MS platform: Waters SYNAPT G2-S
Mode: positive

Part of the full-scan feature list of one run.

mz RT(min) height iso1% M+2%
983.225 5.75 1.3e3 - -
832.188 5.78 4.3e3 - -
348.304 5.78 2.3e3 - -
983.216 5.78 1.5e3 - -
908.201 5.78 2.8e3 56 -
1056.234 5.78 1.6e3 - -
183.183 5.78 1.4e3 - -
550.595 5.78 1.4e3 - -
981.217 5.79 2.9e3 - -
835.187 5.79 2.0e3 - -
1054.243 5.85 1.1e3 - -
1130.244 5.88 1.2e3 - -
1128.245 5.88 9.7e2 - -
906.203 5.91 3.9e3 - -
346.289 5.91 2.0e3 - -
1057.229 5.91 1.3e3 - -
409.174 5.91 9.5e2 - -
111.085 5.94 3.8e3 - -
417.143 6.02 1.2e3 - -
980.216 6.02 2.9e3 - -
306.288 6.08 1.3e3 - -
984.214 6.13 1.0e3 52 -
1054.237 6.19 1.8e3 - -
111.085 6.24 1.9e3 - -
910.199 6.25 1.1e3 - -
280.101 6.36 1.0e3 - -
275.078 6.38 1.0e3 - -
149.017 6.42 2.0e3 - -
1129.245 6.45 1.1e3 - -
182.179 6.45 9.3e3 - -
324.129 6.45 1.9e3 - -
835.188 6.45 1.6e3 - -
984.214 6.45 1.2e3 - -
240.218 6.45 1.1e3 - -
515.506 6.46 2.6e3 - -
1056.231 6.46 1.8e3 - -
338.141 6.46 1.2e3 - -
111.085 6.46 1.7e3 - -
364.120 6.57 1.6e3 - -
319.113 6.57 1.5e3 29 -
